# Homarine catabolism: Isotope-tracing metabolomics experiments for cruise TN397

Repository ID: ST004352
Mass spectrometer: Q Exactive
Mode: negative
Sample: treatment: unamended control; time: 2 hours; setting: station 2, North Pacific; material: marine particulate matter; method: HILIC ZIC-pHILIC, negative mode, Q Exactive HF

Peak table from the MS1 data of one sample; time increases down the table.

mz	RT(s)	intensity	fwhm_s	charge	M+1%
123.0665	419	2.8e5	4	-	-
204.0885	419	2.8e5	6	-	-
148.0618	419	2.7e5	4	-	-
138.0300	419	2.7e5	6	-	-
154.0612	419	2.7e5	6	-	-
61.1149	419	2.6e5	21	-	-
165.0774	419	2.6e5	4	-	-
110.0713	419	2.6e5	7	-	-
104.0243	419	2.5e5	11	-	-
213.0887	419	2.5e5	6	-	-
193.0725	419	2.5e5	6	-	-
149.0825	419	2.5e5	9	-	-
127.0503	419	2.5e5	4	-	-
176.0570	419	2.5e5	5	-	-
93.0195	419	2.4e5	8	-	-
152.0457	419	2.4e5	4	-	-
143.0352	419	2.4e5	5	-	-
211.0734	419	2.3e5	6	-	-
139.0504	419	2.3e5	4	-	-
80.0242	419	2.3e5	6	-	-
98.0348	419	2.3e5	10	-	-
110.0236	419	2.2e5	5	-	-
108.0322	419	2.2e5	7	-	-
115.0502	419	2.2e5	4	-	-
205.0725	419	2.1e5	7	-	-
203.0932	419	2.1e5	6	-	-
188.0932	419	2.1e5	5	-	-
169.0975	419	2.0e5	86	-	-
156.0559	419	1.9e5	5	-	-
183.0669	419	1.9e5	6	-	-
191.0569	419	1.9e5	4	-	-
217.0840	419	1.9e5	7	-	-
239.1055	419	1.8e5	4	-	-
95.0603	419	1.8e5	5	-	-
125.0710	419	1.7e5	5	-	-
228.0886	419	1.7e5	5	-	-
199.0733	419	1.7e5	6	-	-
126.0298	419	1.6e5	6	-	-
210.0782	419	1.6e5	13	-	-
72.9919	419	1.6e5	9	-	-
85.0395	419	1.5e5	8	-	-
119.0345	419	1.5e5	5	-	-
117.0446	419	1.5e5	5	-	-
93.0446	419	1.4e5	6	-	-
169.0513	419	1.4e5	6	-	-
152.0821	419	1.4e5	6	-	-
168.0771	419	1.3e5	6	-	-
214.0803	419	1.1e5	37	-	-
96.0443	419	1.1e5	6	-	-
99.0553	419	1.0e5	7	-	-
101.0345	419	9.8e4	12	-	-
187.0980	419	9.5e4	7	-	-
63.9912	419	6.4e4	9	-	-
61.0037	421	1.1e5	14	-	-
239.1399	421	6.6e4	48	-	-
129.0295	421	4.0e4	8	-	-
135.0302	422	2.1e5	22	-	-
213.0889	422	8.8e4	8	-	-
132.8669	423	4.9e4	6	-	-
228.0695	423	4.8e4	10	-	-
97.0032	425	5.0e4	7	-	-
199.1699	426	4.9e4	9	-	-
298.9567	429	1.5e5	14	-	-
146.9724	429	4.7e4	6	-	-
61.9981	430	1.2e5	23	-	-
61.0033	430	8.4e4	7	-	-
165.0186	431	8.8e4	39	-	-
336.0796	431	8.7e4	6	-	-
170.0465	431	4.8e4	6	-	-
562.8738	433	6.1e4	21	-	-
83.0432	433	5.9e4	8	-	-
154.0612	433	5.5e4	10	-	-
146.0449	434	1.5e5	14	-	-
76.0028	434	1.2e5	26	-	-
73.0157	434	8.7e4	19	-	-
117.0910	434	5.8e4	38	-	-
68.0242	434	7.2e4	10	-	-
116.0343	434	5.5e4	19	-	-
149.0823	434	5.1e4	5	-	-
115.0502	434	4.4e4	5	-	-
115.0753	435	3.4e5	321	-	-
114.0549	435	4.4e4	10	-	-
96.9837	437	1.3e5	107	-	-
211.9119	437	6.5e4	7	-	-
248.7661	437	5.3e4	7	-	-
302.0005	438	6.5e4	9	-	-
150.0163	438	5.8e4	19	-	-
78.9656	438	5.2e4	26	-	-
167.0568	439	2.3e5	130	-	-
172.9572	439	2.2e5	19	-	-
154.9465	439	6.1e4	37	-	-
162.0413	440	3.2e5	26	-	-
96.0192	440	7.0e4	23	-	-
79.0289	440	6.7e4	15	-	-
178.8145	440	5.6e4	11	-	-
129.0547	440	4.7e4	9	-	-
112.0505	442	6.2e4	10	-	-
158.0715	442	5.1e4	4	-	-
174.0665	442	4.6e4	11	-	-
169.0512	442	4.3e4	8	-	-
